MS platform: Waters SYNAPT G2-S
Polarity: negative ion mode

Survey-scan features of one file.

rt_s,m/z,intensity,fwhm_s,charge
33,116.986,2.9e3,7,-
37,145.098,1.8e3,5,-
39,165.040,4.5e3,5,-
39,135.030,4.4e3,4,-
39,215.032,4.2e3,5,-
39,124.991,2.5e3,5,-
40,665.208,5.1e3,3,-
40,177.040,4.9e3,6,-
40,451.108,4.6e3,3,-
40,191.056,4.2e3,4,-
40,711.214,4.2e3,4,-
40,209.066,3.9e3,4,-
40,152.002,3.9e3,3,-
40,300.038,3.1e3,4,-
40,391.099,1.7e3,4,-
40,212.023,1.1e3,6,-
40,259.013,6.1e2,5,-
41,763.183,6.3e3,3,-
41,503.158,4.2e3,4,1
41,117.019,3.8e3,3,-
41,549.163,3.7e3,4,-
41,351.055,3.7e3,5,-
41,269.054,1.8e3,3,-
41,835.275,1.7e3,5,1
41,347.074,1.5e3,3,-
41,163.025,1.4e3,5,-
41,233.041,1.4e3,5,-
41,185.056,7.8e2,4,-
41,876.301,7.6e2,4,-
41,298.022,5.8e2,11,-
42,369.102,7.4e3,4,-
42,111.020,6.5e3,7,-
42,173.057,6.5e3,4,-
42,273.028,5.9e3,4,-
42,146.046,3.9e3,6,-
42,159.030,2.7e3,5,-
42,106.981,2.6e3,4,-
42,351.096,2.5e3,3,-
42,119.035,2.1e3,5,-
42,747.260,2.0e3,4,-
42,163.061,1.9e3,5,-
42,194.997,1.8e3,4,-
42,337.076,1.7e3,4,-
42,304.033,1.3e3,4,-
42,113.024,1.2e3,9,-
42,253.049,1.2e3,6,-
42,116.035,1.2e3,4,-
42,291.066,9.1e2,4,-
42,353.068,7.9e2,8,-
42,314.017,7.3e2,5,-
43,295.060,5.1e3,5,-
43,258.025,4.8e3,4,-
43,254.033,2.6e3,6,-
43,243.017,1.8e3,5,-
43,167.001,1.2e3,6,-
43,204.033,1.0e3,6,-
43,190.054,7.8e2,6,-
43,211.028,7.1e2,7,-
43,256.048,5.0e2,9,-
44,492.959,2.2e3,4,-
44,857.233,2.1e3,5,-
44,191.401,1.3e3,6,-
44,188.057,1.3e3,5,-
44,111.183,5.6e2,6,-
44,234.992,5.5e2,10,-
44,275.039,5.5e2,10,-
46,327.071,7.2e3,6,-
46,435.956,5.6e3,4,-
46,235.040,3.8e3,6,-
46,187.072,3.8e3,5,-
46,458.955,3.4e3,7,-
46,191.382,2.3e3,5,-
46,111.228,1.6e3,6,-
46,111.244,1.3e3,5,-
46,169.061,7.0e2,7,-
46,331.946,5.6e2,5,-
46,111.264,4.4e2,5,-
47,1181.336,5.2e3,5,-
47,442.982,3.5e3,7,-
47,268.049,2.5e3,5,-
47,245.030,2.3e3,7,-
47,261.007,2.0e3,3,-
47,339.031,1.4e3,5,-
47,427.008,1.3e3,6,-
47,295.012,1.2e3,8,-
47,313.114,1.1e3,4,-
47,152.986,9.7e2,7,-
48,391.031,4.3e3,4,-
48,208.028,2.5e3,7,-
48,322.043,1.9e3,5,-
48,203.997,1.8e3,4,-
48,310.968,1.7e3,7,-
48,1087.280,1.6e3,4,-
48,279.017,1.6e3,5,-
48,480.936,1.3e3,6,-
48,540.949,8.7e2,5,-
48,496.910,6.2e2,6,-
48,567.050,6.0e2,13,-
48,326.943,5.5e2,7,-
48,311.038,4.8e2,7,-
49,389.106,5.6e3,4,1
49,103.040,5.6e3,4,-
49,127.040,4.3e3,4,-
49,271.057,4.1e3,4,-
49,317.049,2.9e3,4,-
49,251.077,2.3e3,3,-
49,359.155,2.2e3,7,-
49,216.051,1.8e3,4,-
49,184.958,1.6e3,5,-
49,300.071,1.3e3,4,-
49,182.996,1.2e3,4,-
49,181.015,8.4e2,5,-
49,1025.286,7.5e2,6,-
49,348.925,6.9e2,4,-
49,186.041,4.7e2,10,-
49,212.093,4.3e2,5,-
50,156.030,5.8e3,3,-
50,160.061,5.5e3,4,-
50,195.051,4.3e3,4,-
50,290.087,3.4e3,6,-
50,244.976,3.4e3,5,-
50,165.019,3.2e3,5,-
50,112.040,2.6e3,5,-
50,200.056,2.0e3,4,-
50,1187.341,1.6e3,4,-
50,206.050,1.5e3,10,-
50,142.051,1.3e3,5,-
50,206.971,1.2e3,4,-
50,307.065,1.1e3,8,-
50,396.050,1.1e3,8,-
50,158.045,1.0e3,6,-
50,335.064,1.0e3,5,-
50,446.027,9.6e2,3,-
50,207.015,9.2e2,5,-
50,168.981,9.1e2,11,-
50,436.089,8.9e2,3,-
50,184.986,8.6e2,5,-
50,114.056,8.1e2,5,-
50,194.012,8.0e2,4,-
50,145.025,7.2e2,4,-
50,167.036,6.4e2,6,-
50,279.071,6.3e2,5,-
50,323.097,6.0e2,6,-
50,189.038,5.7e2,7,-
50,260.970,5.0e2,10,-
50,319.064,4.9e2,6,-
51,173.057,4.8e3,4,-
51,347.038,4.8e3,4,-
51,224.023,3.9e3,4,-
51,130.051,3.7e3,4,-
51,227.023,2.1e3,5,-
51,373.036,1.7e3,3,-
51,477.086,1.5e3,4,-
51,204.087,1.2e3,6,-
51,389.010,1.2e3,5,-
51,110.024,1.1e3,4,-
51,246.007,5.4e2,7,-
52,245.077,6.5e3,6,-
52,204.051,5.8e3,7,-
52,287.040,5.1e3,4,1
52,177.040,4.6e3,5,-
52,690.205,4.1e3,5,-
52,329.086,4.1e3,4,1
52,297.118,2.4e3,4,-
52,281.027,2.0e3,10,-
52,256.093,1.3e3,6,-
52,325.016,1.3e3,11,-
52,839.224,8.9e2,6,-
52,282.030,7.6e2,5,-
53,124.015,7.6e3,4,-
53,346.054,6.6e3,3,-
53,662.209,6.2e3,4,-
53,211.001,5.0e3,3,-
53,210.044,4.3e3,4,-
53,111.020,3.1e3,3,-
53,189.981,3.1e3,3,-
53,367.031,2.4e3,3,-
53,206.012,1.8e3,7,-
53,263.023,1.7e3,5,-
53,236.023,1.6e3,6,-
53,341.145,8.1e2,5,-
53,220.029,6.9e2,16,-
53,135.030,5.1e2,17,-
53,628.111,4.9e2,7,-
54,205.035,7.6e3,4,-
54,323.043,3.3e3,6,-
54,124.040,2.7e3,3,-
54,191.001,2.3e3,7,-
54,133.050,1.7e3,10,-
54,284.044,1.3e3,10,-
55,247.003,4.9e3,4,-
55,174.013,3.8e3,9,-
55,170.046,3.6e3,9,-
55,610.055,3.5e3,5,-
55,347.024,3.3e3,7,-
55,268.049,2.7e3,5,-
55,236.971,1.6e3,7,-
55,102.056,1.5e3,6,-
55,175.014,9.2e2,18,-
55,424.972,5.3e2,8,-
